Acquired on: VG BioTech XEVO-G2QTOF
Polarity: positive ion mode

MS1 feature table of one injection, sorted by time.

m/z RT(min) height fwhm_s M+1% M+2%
154.991 8.43 4.5e2 1 - -
186.982 8.44 6.1e2 3 - -
129.131 8.44 4.0e2 1 - -
171.152 8.44 3.3e2 2 - -
102.036 8.45 3.4e2 0 - -
110.522 8.46 4.0e2 2 - -
143.959 8.47 3.6e2 1 - -
98.513 8.47 3.1e2 1 - -
156.967 8.47 3.3e2 1 - -
186.983 8.47 3.7e2 1 - -
186.980 8.48 4.3e2 1 - -
102.129 8.48 3.9e2 2 - -
113.015 8.48 6.3e2 1 - -
100.511 8.48 3.2e2 1 - -
131.534 8.49 3.2e2 2 - -
160.983 8.49 3.2e2 1 - -
137.988 8.49 3.1e2 3 - -
186.984 8.50 6.3e2 1 - -
130.967 8.50 7.4e2 9 - -
241.887 8.50 3.5e2 1 - -
91.504 8.50 6.1e2 6 12 -
113.965 8.50 3.3e2 1 - -
186.980 8.51 5.8e2 1 - -
182.964 8.51 4.0e2 1 - -
284.911 8.52 5.4e2 2 - -
241.883 8.52 3.2e2 1 - -
140.996 8.52 5.1e2 4 - -
223.990 8.52 3.8e2 1 - -
90.499 8.53 4.1e2 1 - -
186.983 8.53 4.6e2 1 - -
141.959 8.53 5.9e2 1 14 -
143.962 8.53 3.6e2 1 - -
241.887 8.54 3.9e2 2 - -
143.958 8.54 3.1e2 3 - -
91.502 8.54 4.4e2 1 - -
131.534 8.55 3.8e2 2 - -
110.522 8.55 4.1e2 1 - -
182.986 8.55 7.0e2 2 - -
169.978 8.56 3.8e2 2 - -
112.522 8.56 3.8e2 1 - -
91.505 8.57 5.7e2 1 - -
169.978 8.57 3.6e2 0 - -
284.910 8.57 4.0e2 1 - -
116.071 8.58 7.0e2 8 - -
91.502 8.59 4.3e2 1 - -
160.984 8.59 3.1e2 1 - -
137.987 8.60 3.2e2 2 - -
110.524 8.60 3.3e2 1 - -
141.984 8.63 5.2e2 3 - -
143.960 8.63 4.0e2 1 - -
140.996 8.63 4.1e2 4 - -
223.986 8.63 3.3e2 2 - -
91.504 8.64 6.4e2 3 - -
182.962 8.64 3.5e2 2 - -
154.992 8.65 5.0e2 2 - -
137.988 8.65 3.6e2 2 - -
284.914 8.65 3.3e2 0 - -
169.978 8.66 3.6e2 5 - -
186.980 8.66 4.6e2 1 - -
156.992 8.67 4.2e2 1 - -
223.990 8.67 4.1e2 1 - -
111.118 8.68 4.0e2 4 - -
99.513 8.68 4.5e2 1 - -
116.074 8.69 4.4e2 1 - -
284.913 8.69 4.3e2 1 - -
99.512 8.70 3.5e2 1 - -
113.964 8.70 3.1e2 1 - -
102.128 8.70 5.7e2 1 - -
110.522 8.70 4.0e2 1 - -
171.150 8.72 3.5e2 4 - -
140.997 8.72 6.3e2 5 - -
518.316 8.72 3.1e2 1 - -
182.984 8.73 4.9e2 1 - -
241.885 8.73 4.6e2 1 - -
518.330 8.73 3.9e2 1 - -
223.989 8.74 4.0e2 2 - -
158.004 8.74 3.2e2 3 - -
169.979 8.74 3.7e2 1 - -
137.988 8.74 3.1e2 1 - -
131.535 8.75 3.7e2 1 - -
99.513 8.75 4.4e2 1 - -
171.153 8.76 3.1e2 2 - -
186.983 8.76 5.9e2 7 - -
518.324 8.76 3.4e2 3 - -
91.502 8.77 4.4e2 1 - -
143.959 8.77 3.8e2 1 - -
182.962 8.77 3.5e2 2 - -
156.990 8.78 3.3e2 1 - -
140.996 8.78 6.9e2 1 - -
141.962 8.78 4.5e2 2 - -
284.911 8.79 4.4e2 3 - -
131.535 8.79 3.2e2 2 - -
110.522 8.80 3.8e2 4 - -
128.952 8.80 4.9e2 2 - -
143.958 8.80 4.3e2 1 - -
154.991 8.81 3.8e2 2 - -
98.513 8.81 3.3e2 2 - -
156.992 8.82 3.9e2 6 - -
99.514 8.82 3.7e2 1 - -
131.535 8.82 3.2e2 2 - -
141.960 8.83 7.3e2 2 - -
140.995 8.85 4.1e2 5 - -
182.986 8.86 4.4e2 1 - -
102.130 8.86 4.4e2 2 - -
223.992 8.86 3.5e2 3 19 -
181.123 8.87 3.9e2 5 - -
110.524 8.87 3.6e2 2 - -
169.978 8.88 3.6e2 2 - -
213.150 8.88 3.2e2 4 - -
282.913 8.88 4.1e2 1 - -
171.150 8.88 3.3e2 1 - -
99.513 8.88 3.6e2 2 - -
284.913 8.89 4.9e2 4 - -
223.988 8.89 3.8e2 2 - -
128.953 8.89 3.3e2 1 - -
90.498 8.90 3.2e2 1 - -
143.960 8.90 3.8e2 2 - -
91.508 8.90 3.8e2 1 - -
154.991 8.90 3.6e2 1 - -
131.533 8.90 3.5e2 1 - -
182.986 8.91 5.0e2 1 - -
476.281 8.91 6.0e2 2 - -
223.991 8.91 3.2e2 1 27 -
243.884 8.92 3.7e2 1 - -
114.017 8.92 3.1e2 1 - -
186.983 8.92 6.3e2 5 16 -
89.508 8.92 5.2e2 1 - -
99.513 8.93 3.5e2 3 - -
241.885 8.93 3.9e2 2 - -
91.506 8.94 5.4e2 1 - -
143.961 8.94 3.9e2 0 - -
171.149 8.94 4.8e2 1 - -
158.003 8.94 3.2e2 1 - -
182.987 8.94 5.5e2 3 - -
165.986 8.94 3.3e2 1 - -
98.513 8.94 3.1e2 4 - -
186.979 8.95 3.4e2 1 - -
89.507 8.95 7.0e2 3 - -
91.499 8.95 3.2e2 1 - -
131.535 8.95 3.4e2 1 - -
110.522 8.96 4.2e2 2 - -
284.912 8.96 4.9e2 1 - -
182.962 8.97 3.1e2 2 - -
128.952 8.98 4.3e2 2 - -
89.503 8.98 4.1e2 1 - -
186.979 8.99 5.2e2 2 - -
519.335 8.99 4.7e2 2 - -
90.497 8.99 3.3e2 2 - -
169.976 8.99 3.2e2 1 - -
201.977 9.00 3.3e2 1 - -
223.990 9.00 4.5e2 3 - -
199.990 9.00 3.2e2 3 - -
182.987 9.00 5.0e2 4 - -
143.960 9.01 3.8e2 1 - -
141.960 9.01 5.8e2 3 - -
96.962 9.01 3.5e2 1 - -
171.146 9.01 3.3e2 2 - -
91.006 9.02 3.5e2 0 - -
169.977 9.03 3.7e2 1 - -
284.908 9.03 3.9e2 1 - -
98.513 9.03 3.4e2 1 - -
140.996 9.04 6.2e2 2 - -
156.991 9.04 3.4e2 6 - -
99.513 9.04 3.4e2 2 - -
91.502 9.04 4.8e2 2 - -
143.960 9.06 3.7e2 4 - -
284.913 9.06 5.9e2 4 - -
182.986 9.06 4.7e2 3 - -
90.502 9.07 5.4e2 1 - -
128.952 9.07 3.5e2 2 - -
91.507 9.07 3.1e2 1 - -
156.992 9.08 3.9e2 3 - -
99.514 9.08 4.3e2 3 - -
130.967 9.09 4.9e2 1 - -
141.982 9.10 5.3e2 1 - -
182.965 9.10 6.3e2 0 - -
144.986 9.10 3.6e2 1 - -
91.505 9.10 6.8e2 2 - -
137.989 9.10 3.3e2 1 - -
171.149 9.11 4.5e2 1 - -
141.959 9.11 4.7e2 2 - -
256.919 9.12 4.2e2 1 - -
243.885 9.12 4.0e2 2 - -
141.984 9.12 5.6e2 6 - -
182.988 9.12 3.9e2 1 - -
115.966 9.12 3.4e2 1 - -
102.128 9.13 4.5e2 2 - -
131.535 9.13 3.3e2 1 - -
91.503 9.13 5.2e2 2 - -
186.980 9.13 5.7e2 1 - -
140.997 9.13 5.6e2 6 - -
223.989 9.14 3.6e2 0 - -
141.960 9.14 4.3e2 2 - -
182.964 9.15 4.3e2 2 - -
137.988 9.15 3.6e2 1 - -
91.008 9.15 3.3e2 0 - -
91.502 9.15 6.4e2 1 - -
241.884 9.16 4.0e2 4 - -
109.523 9.16 3.1e2 1 - -
182.987 9.17 5.2e2 7 - -
